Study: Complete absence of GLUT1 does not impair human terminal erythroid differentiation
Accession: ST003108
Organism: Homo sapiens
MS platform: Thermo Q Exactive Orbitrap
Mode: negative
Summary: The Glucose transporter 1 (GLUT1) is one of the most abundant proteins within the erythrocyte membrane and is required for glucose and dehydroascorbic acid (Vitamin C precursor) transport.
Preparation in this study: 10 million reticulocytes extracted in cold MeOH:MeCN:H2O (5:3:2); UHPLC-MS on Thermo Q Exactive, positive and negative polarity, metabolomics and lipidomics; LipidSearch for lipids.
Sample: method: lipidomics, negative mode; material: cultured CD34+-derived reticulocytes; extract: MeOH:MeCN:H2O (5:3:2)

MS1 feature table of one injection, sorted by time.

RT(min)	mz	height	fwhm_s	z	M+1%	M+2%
2.86	846.5505	1.0e5	7	1	55	-
2.86	650.4403	4.6e4	4	-	-	-
2.86	445.3325	4.5e4	2	-	-	-
2.87	295.2642	1.5e5	3	1	17	-
2.87	677.4876	2.4e4	2	-	-	-
2.87	396.2473	2.3e4	7	-	-	-
2.87	141.0523	1.5e4	6	-	-	-
2.87	156.9799	9.5e4	48	-	-	-
2.87	863.5853	4.4e4	8	-	-	-
2.87	168.0017	3.2e4	88	-	-	-
2.87	299.0063	1.8e4	10	-	-	-
2.87	191.8576	1.4e4	3	-	-	-
2.87	231.1347	1.3e4	4	-	-	-
2.88	216.8799	1.3e5	28	-	-	-
2.88	1015.6162	8.3e4	3	1	67	-
2.88	218.8759	7.5e4	28	-	-	-
2.88	1019.5195	6.9e4	2	-	-	-
2.88	437.3752	3.5e4	2	-	-	-
2.88	788.5449	2.2e4	4	-	-	-
2.88	921.6269	2.1e4	6	-	-	-
2.88	211.9287	2.0e4	11	-	-	-
2.88	271.1916	1.6e4	7	-	-	-
2.89	192.8556	1.4e5	29	-	-	-
2.89	329.2881	1.2e5	17	1	25	-
2.89	219.8749	9.3e4	29	-	-	-
2.89	407.2653	8.0e4	21	-	-	-
2.89	470.2609	6.9e4	6	-	-	-
2.89	403.3065	4.1e4	2	-	-	-
2.89	772.5131	3.3e4	7	-	-	-
2.89	577.2299	2.9e4	2	-	-	-
2.89	215.1647	1.9e4	17	-	-	-
2.90	144.8652	1.4e5	27	-	-	-
2.90	918.6082	1.2e5	6	1	43	-
2.90	862.5820	1.0e5	5	-	-	-
2.90	648.3065	1.0e5	2	-	-	-
2.90	467.2865	9.3e4	16	1	27	-
2.90	425.2760	9.2e4	3	-	-	-
2.90	173.0809	5.8e4	3	-	-	-
2.90	173.8814	5.6e4	29	-	-	-
2.90	163.8393	5.2e4	19	-	-	-
2.90	481.3321	4.9e4	2	-	-	-
2.90	848.5095	4.4e4	3	1	53	-
2.90	900.5977	4.4e4	7	1	66	-
2.90	567.2981	4.2e4	4	-	-	-
2.90	391.3058	4.1e4	20	-	-	-
2.90	329.1609	4.0e4	4	-	-	-
2.90	495.3684	3.6e4	3	-	-	-
2.90	770.4979	3.3e4	5	-	-	-
2.90	185.9103	3.1e4	5	-	-	-
2.90	493.2634	3.1e4	2	-	-	-
2.90	145.0858	3.0e4	99	-	-	-
2.90	194.8526	3.0e4	27	-	-	-
2.90	519.2965	3.0e4	26	-	-	-
2.90	197.8515	3.0e4	24	-	-	-
2.90	297.1529	2.8e4	27	-	-	-
2.90	269.1759	2.6e4	5	-	-	-
2.90	313.2383	2.4e4	13	-	-	-
2.90	745.1391	2.3e4	9	-	-	-
2.90	172.8292	2.3e4	27	-	-	-
2.90	437.2082	2.2e4	28	-	-	-
2.90	387.2025	2.2e4	3	-	-	-
2.90	260.1654	2.1e4	15	-	-	-
2.90	231.0867	1.9e4	7	-	-	-
2.91	459.2260	1.7e5	3	-	-	-
2.91	460.2240	1.4e5	3	1	39	-
2.91	351.2513	1.3e5	3	-	-	-
2.91	447.2703	1.2e5	3	1	32	-
2.91	381.2405	1.2e5	3	-	-	-
2.91	341.2232	1.1e5	2	-	-	-
2.91	200.1320	1.1e5	2	-	-	-
2.91	389.2792	9.9e4	3	-	-	-
2.91	454.3900	9.0e4	2	-	-	-
2.91	383.1891	7.2e4	2	-	-	-
2.91	161.9125	6.8e4	33	-	-	-
2.91	757.6563	6.8e4	2	-	-	-
2.91	197.9058	5.9e4	28	-	-	-
2.91	168.1020	5.5e4	113	-	-	-
2.91	165.8363	5.5e4	19	-	-	-
2.91	872.5657	5.4e4	6	-	-	-
2.91	465.1745	5.1e4	3	-	-	-
2.91	391.3162	4.6e4	18	-	-	-
2.91	718.4171	4.4e4	4	-	-	-
2.91	135.0439	4.1e4	99	-	-	-
2.91	241.1444	4.0e4	8	-	-	-
2.91	898.5831	3.2e4	7	-	-	-
2.91	213.1127	3.0e4	4	-	-	-
2.91	453.1686	2.9e4	57	-	-	-
2.91	189.8606	2.9e4	17	-	-	-
2.91	168.8352	2.8e4	29	-	-	-
2.91	141.0909	2.7e4	50	-	-	-
2.91	257.1505	2.5e4	15	-	-	-
2.91	1159.1680	2.3e4	6	-	-	-
2.91	157.0495	2.1e4	8	-	-	-
2.91	180.9226	2.1e4	27	-	-	-
2.91	357.1925	2.0e4	4	-	-	-
2.91	152.9103	1.7e4	7	-	-	-
2.92	1107.5714	1.1e5	3	1	84	26
2.92	824.5088	1.0e5	4	1	49	-
2.92	529.3898	9.0e4	2	1	44	-
2.92	706.4666	8.9e4	2	1	33	-
2.92	146.8623	8.9e4	22	-	-	-
2.92	850.5244	7.1e4	6	1	49	-
2.92	545.4687	7.0e4	2	-	-	-
2.92	1032.6252	5.5e4	2	-	-	-
2.92	170.8323	3.9e4	32	-	-	-
2.92	983.5657	3.7e4	3	-	-	-
2.92	220.8725	3.5e4	18	-	-	-
2.92	450.2445	3.4e4	3	-	-	-
2.92	315.1810	3.3e4	5	-	-	-
2.92	199.9012	2.9e4	29	-	-	-
2.92	211.0972	2.7e4	22	-	-	-
2.92	796.5138	2.4e4	12	-	-	-
2.92	231.9433	2.4e4	28	-	-	-
2.92	373.1868	2.4e4	6	-	-	-
2.92	249.1492	2.2e4	28	-	-	-
2.92	167.0703	2.2e4	11	-	-	-
2.92	168.0656	2.0e4	97	-	-	-
2.92	259.1184	1.8e4	14	-	-	-
2.92	352.1236	1.8e4	14	-	-	-
2.93	826.5245	1.1e5	9	1	55	-
2.93	802.5603	7.7e4	5	1	30	-
2.93	852.5399	7.4e4	4	1	38	-
2.93	916.5927	6.4e4	13	1	85	-
2.93	727.4430	5.4e4	3	-	-	-
2.93	1123.6749	5.0e4	2	-	-	-
2.93	225.9261	4.4e4	30	-	-	-
2.93	814.5606	3.0e4	4	-	-	-
2.93	875.1459	2.9e4	8	-	-	-
2.93	816.5395	2.5e4	8	-	-	-
2.94	395.3530	2.3e4	16	-	-	-
2.94	828.5390	5.7e4	5	-	-	-
2.94	270.2155	2.2e4	16	-	-	-
2.94	202.9868	1.4e4	8	-	-	-
2.95	1149.6914	4.5e4	2	1	70	-
2.95	383.3532	4.2e4	5	-	-	-
2.95	243.8862	1.6e4	8	-	-	-
2.96	375.2936	3.9e4	20	-	-	-
2.96	310.2755	3.5e4	2	-	-	-
2.96	879.5710	3.3e4	4	1	63	-
2.96	749.5455	2.2e4	2	-	-	-
2.96	835.5449	2.0e4	4	-	-	-
2.96	220.9955	1.6e4	8	-	-	-
2.96	634.2366	8.8e4	2	1	52	-
2.96	913.5847	6.9e4	2	1	63	-
2.96	631.2618	4.3e4	2	-	-	-
2.96	495.4421	2.7e4	5	-	-	-
2.96	255.2221	1.7e4	7	-	-	-
2.97	251.0595	1.6e5	3	-	-	-
2.97	664.4565	4.8e4	3	1	46	-
2.97	828.4831	3.5e4	2	-	-	-
2.97	227.9894	2.3e4	22	-	-	-
2.97	236.9917	1.9e4	9	-	-	-
2.97	379.2446	1.6e4	2	-	-	-
2.97	243.8889	1.5e4	4	-	-	-
2.97	165.1023	1.5e4	6	-	-	-
2.97	327.2543	1.4e4	5	-	-	-
2.98	1091.5777	1.6e5	2	1	77	32
2.98	694.4671	1.4e5	2	1	37	-
2.98	831.5592	9.6e4	6	-	-	-
2.98	607.4219	8.3e4	2	-	-	-
2.98	574.2694	7.4e4	2	1	39	-
2.98	967.5715	7.3e4	2	1	65	46
2.98	1015.6270	6.7e4	2	1	68	-
2.98	547.2509	3.7e4	2	-	-	-
2.98	854.5541	3.4e4	7	1	60	-
2.98	557.4201	3.4e4	2	-	-	-
2.98	906.4998	3.2e4	4	1	61	-
2.98	638.4406	3.0e4	2	-	-	-
2.98	275.1655	2.0e4	11	-	-	-
2.98	179.0817	1.6e4	8	-	-	-
2.98	166.0395	1.6e4	2	-	-	-
2.98	167.0704	1.3e4	6	-	-	-
2.99	465.4314	8.8e4	4	1	35	-
2.99	633.4378	4.2e4	2	-	-	-
2.99	945.5741	3.5e4	3	-	-	-
2.99	314.0781	1.7e4	2	-	-	-
3.00	775.5618	3.0e4	2	-	-	-
3.00	804.4832	2.6e4	3	1	70	-
3.00	800.5451	2.2e4	6	-	-	-
3.00	479.4471	1.9e4	4	-	-	-
3.00	223.0201	1.6e4	7	-	-	-
3.00	221.1291	1.6e4	9	-	-	-
3.00	291.1604	1.5e4	7	-	-	-
3.01	992.6810	1.9e4	2	-	-	-
3.01	745.1400	1.6e4	3	-	-	-
3.01	299.1864	1.3e4	5	-	-	-
3.01	248.1404	1.2e4	5	-	-	-
3.02	992.5749	8.3e4	2	1	63	-
3.02	636.4600	6.4e4	3	1	39	-
3.02	816.5766	4.6e4	5	1	46	-
3.02	733.4473	4.0e4	3	-	-	-
3.02	756.5183	3.8e4	5	-	-	-
3.02	1089.5620	3.7e4	2	1	82	-
3.02	461.3640	2.8e4	3	-	-	-
3.02	631.4803	2.8e4	2	-	-	-
3.02	210.9309	1.4e4	6	-	-	-
3.03	856.5701	4.1e4	9	1	54	-
3.03	902.6138	3.6e4	11	1	65	-
3.03	757.9161	2.4e4	2	-	-	-
3.03	730.5030	2.2e4	4	-	-	-
3.03	211.1698	2.0e4	12	-	-	-
3.03	150.0549	1.7e4	6	-	-	-
3.03	323.2955	1.7e4	7	-	-	-
3.03	752.4872	1.6e4	2	-	-	-
3.03	153.0911	1.4e4	4	-	-	-
3.04	754.5035	4.8e4	7	1	46	-
3.04	397.3685	1.6e4	3	-	-	-
3.04	1151.7069	7.2e4	2	1	66	-
3.04	657.4963	5.5e4	2	-	-	-
3.04	734.5085	3.6e4	2	-	-	-
3.04	835.5881	3.3e4	7	-	-	-
3.04	229.1080	1.6e4	9	-	-	-
3.04	315.1451	1.5e4	5	-	-	-
3.04	240.9246	1.5e4	2	-	-	-
3.04	222.1247	1.3e4	3	-	-	-
3.05	1050.6169	9.6e4	2	1	58	-
3.05	623.3084	9.1e4	2	1	54	-
3.05	704.3151	6.7e4	2	1	59	-
3.05	780.4822	5.8e4	3	1	45	-
3.05	846.5867	5.0e4	7	1	43	-
3.05	852.4803	4.0e4	2	-	-	-
3.05	778.5030	2.8e4	12	1	67	-
3.05	781.5216	2.7e4	8	-	-	-
3.06	881.5195	6.0e4	4	-	-	-
3.06	445.3539	2.5e4	2	-	-	-
3.06	824.5097	2.2e4	2	-	-	-
3.06	738.5085	2.2e4	5	-	-	-
3.06	299.0064	1.7e4	10	-	-	-
3.06	197.0814	1.3e4	4	-	-	-
3.07	650.4772	6.4e4	2	-	-	-
3.07	844.5709	1.8e4	10	-	-	-
3.07	818.5905	1.7e4	3	-	-	-
3.08	325.0783	2.6e4	4	-	-	-
3.08	157.0495	1.8e4	3	-	-	-
3.08	191.8574	1.8e4	8	-	-	-
3.08	190.9852	1.6e4	6	-	-	-
3.09	717.4516	1.1e5	2	1	50	-
3.09	769.5038	5.0e4	4	-	-	-
3.09	635.4529	3.7e4	3	-	-	-
3.09	977.5836	3.6e4	4	-	-	-
3.09	215.1283	3.0e4	15	-	-	-
3.09	225.1240	2.1e4	24	-	-	-
3.09	127.0864	1.6e4	11	-	-	-
3.10	961.6043	1.2e5	3	1	79	-
3.10	777.5763	1.2e5	3	1	38	-
3.10	859.5894	7.7e4	6	-	-	-
3.10	757.5500	4.8e4	4	-	-	-
3.10	764.5232	4.5e4	5	1	43	-
3.10	882.5241	4.3e4	5	-	-	-
3.10	580.3391	3.7e4	2	-	-	-
3.10	143.9902	2.6e4	49	-	-	-
3.10	241.0562	2.3e4	7	-	-	-
3.10	352.1233	2.2e4	7	-	-	-
3.10	762.5091	2.1e4	4	-	-	-
3.10	155.8645	2.1e4	10	-	-	-
3.10	210.1130	2.0e4	8	-	-	-
3.10	305.0232	1.9e4	8	-	-	-
3.10	186.1128	1.8e4	12	-	-	-
3.10	203.9994	1.8e4	13	-	-	-
3.11	337.3112	1.6e5	2	1	23	-
3.11	250.1446	1.5e5	3	-	-	-
3.11	668.4722	1.0e5	3	-	-	-
3.11	780.5184	4.5e4	10	-	-	-
3.11	176.0821	2.1e4	13	-	-	-
3.11	876.1468	1.9e4	14	-	-	-
3.11	157.0608	1.8e4	13	-	-	-
3.12	461.3638	1.6e5	3	1	31	-
3.12	985.6046	1.5e5	3	1	64	-
3.12	758.4980	1.1e5	3	-	-	-
3.12	1125.6890	1.1e5	3	1	61	-
3.12	537.4886	4.5e4	4	-	-	-
3.12	1020.7129	3.2e4	2	-	-	-
3.12	211.1446	1.9e4	12	-	-	-
3.12	271.1916	1.8e4	14	-	-	-
3.12	257.1758	1.7e4	9	-	-	-
3.12	259.1550	1.6e4	7	-	-	-
3.13	775.5610	9.5e4	3	1	44	-
3.13	862.6123	7.2e4	7	-	-	-
3.13	1048.6000	6.9e4	3	1	52	-
3.13	915.4769	4.3e4	5	-	-	-
3.13	1010.5846	3.1e4	3	-	-	-
3.13	867.4758	3.0e4	2	-	-	-
3.13	135.8935	2.0e4	4	-	-	-
3.13	150.0549	1.8e4	4	-	-	-
3.14	893.4917	1.2e5	3	1	47	-
3.14	573.4639	1.1e5	2	1	36	-
3.14	636.4592	5.6e4	3	-	-	-
3.14	1114.6916	3.4e4	2	-	-	-
3.14	571.2404	3.4e4	5	-	-	-
3.14	866.4717	2.8e4	2	-	-	-
3.14	156.9898	2.4e4	16	-	-	-
3.15	858.5859	1.5e5	6	-	-	-
3.15	507.4782	1.2e5	5	1	39	-
3.15	925.4555	6.7e4	3	1	48	-
3.15	955.5949	6.4e4	2	1	62	-
3.15	745.5036	6.0e4	2	-	-	-
3.15	924.4542	5.6e4	3	-	-	-
3.15	1198.7056	5.3e4	2	-	-	-
3.15	363.3269	5.1e4	2	-	-	-
3.15	1111.6715	3.0e4	2	-	-	-
3.15	791.5089	3.0e4	2	-	-	-
3.15	787.5326	2.9e4	2	-	-	-
3.15	909.5497	2.9e4	4	-	-	-
3.15	450.2968	2.5e4	6	-	-	-
3.15	373.1868	1.8e4	6	-	-	-
3.16	709.5064	1.7e5	3	1	39	35
3.16	815.5538	1.5e5	3	1	43	-
3.16	664.4910	5.4e4	3	-	-	-
3.16	957.6082	4.7e4	3	-	-	-
3.16	153.8675	3.3e4	15	-	-	-
3.16	327.2542	1.7e4	5	-	-	-
3.16	217.1078	1.7e4	9	-	-	-
3.17	845.5079	6.7e4	2	-	-	-
3.17	605.3765	5.6e4	2	-	-	-
3.17	772.5172	3.8e4	3	-	-	-
3.17	782.5334	3.5e4	11	-	-	-
3.17	863.6180	2.5e4	6	-	-	-
3.17	238.9478	2.3e4	15	-	-	-
3.17	644.4719	8.0e4	3	1	49	-
3.17	771.5199	2.6e4	3	-	-	-
3.17	768.5189	2.4e4	2	-	-	-
3.17	719.4667	2.2e4	4	-	-	-
3.18	745.5508	1.7e5	2	1	56	-
3.18	646.4880	9.0e4	3	1	44	-
3.18	936.5289	5.6e4	2	1	76	-
3.18	738.5259	5.5e4	3	-	-	-
3.18	614.4557	4.2e4	2	-	-	-
3.18	847.5171	4.1e4	2	-	-	-
3.18	820.4979	2.7e4	2	-	-	-
3.18	766.5042	2.6e4	2	-	-	-
3.18	299.1864	1.9e4	6	-	-	-
3.18	251.1288	1.8e4	10	-	-	-
3.19	969.6096	1.2e5	3	1	61	-
3.19	670.4880	1.1e5	3	1	45	-
3.19	822.5308	7.1e4	3	1	45	-
3.19	845.5455	3.5e4	2	-	-	-
3.19	923.5712	3.4e4	2	-	-	-
3.19	783.5718	2.6e4	3	-	-	-
3.19	315.1450	1.8e4	5	-	-	-
3.19	301.1659	1.7e4	3	-	-	-
3.20	439.3792	1.7e5	5	1	26	-
3.20	695.4656	1.2e5	5	1	48	-
3.20	919.5071	7.9e4	4	-	-	-
3.20	701.2862	7.9e4	3	-	-	-
3.20	1367.7487	7.7e4	3	-	-	-
3.21	1286.7565	1.5e5	3	1	73	-
3.21	951.4715	6.9e4	3	-	-	-
3.21	950.4717	5.0e4	3	-	-	-
3.21	798.5278	4.9e4	5	-	-	-
3.21	240.0586	4.3e4	6	-	-	-
3.21	1243.7412	3.2e4	3	-	-	-
3.21	183.0039	2.8e4	65	-	-	-
3.22	750.5408	1.7e5	4	-	-	-
3.22	136.8903	1.2e5	16	-	-	-
3.22	892.5186	1.1e5	3	-	-	-
3.22	367.3581	1.1e5	4	-	-	-
3.22	673.5278	9.8e4	3	-	-	-
3.22	911.5657	8.5e4	3	-	-	-
3.22	447.3266	7.6e4	3	-	-	-
3.22	734.4803	6.2e4	3	-	-	-
3.22	745.4816	5.7e4	3	-	-	-
3.22	182.0815	4.4e4	95	-	-	-
3.22	263.1652	3.3e4	3	-	-	-
3.22	473.2819	3.0e4	6	-	-	-
3.22	286.1660	3.0e4	6	-	-	-
3.22	614.5115	2.9e4	8	-	-	-
3.22	243.1600	2.8e4	29	-	-	-
3.22	231.1347	2.7e4	19	-	-	-
3.22	316.9788	2.2e4	18	-	-	-
3.23	697.4814	1.3e5	6	1	50	-
3.23	848.4856	1.2e5	3	-	-	-
3.23	914.5145	1.2e5	3	1	39	-
3.23	908.4984	1.2e5	3	-	-	-
3.23	953.4848	8.6e4	4	-	-	-
3.23	952.4800	7.0e4	4	-	-	-
3.23	774.5329	6.9e4	3	-	-	-
3.23	721.4810	6.7e4	5	1	56	-
3.23	723.4958	6.1e4	8	-	-	-
3.23	135.8934	4.6e4	9	-	-	-
3.23	216.1237	3.6e4	62	-	-	-
3.23	229.1442	3.4e4	45	-	-	-
3.23	158.0811	2.7e4	7	-	-	-
3.23	165.0659	2.3e4	20	-	-	-
3.23	179.0703	2.3e4	4	-	-	-
3.23	171.1129	2.2e4	21	-	-	-
3.23	299.0062	2.1e4	5	-	-	-
3.25	774.5852	7.9e4	3	-	-	-
3.25	773.5345	7.5e4	3	-	-	-
3.25	921.5216	7.1e4	3	1	58	-
3.25	1117.6999	6.3e4	3	-	-	-
3.25	219.9770	5.3e4	18	-	-	-
3.25	615.3600	3.9e4	11	-	-	-
3.25	210.9307	2.9e4	7	-	-	-
3.25	628.3739	2.9e4	9	-	-	-
3.26	896.5635	1.6e5	4	1	55	-
3.26	800.5458	8.6e4	5	1	62	-
3.26	920.5680	8.3e4	3	-	-	-
3.26	207.1385	3.4e4	47	-	-	-
3.27	938.5459	1.5e5	3	-	-	-
3.27	536.3809	7.7e4	13	-	-	-
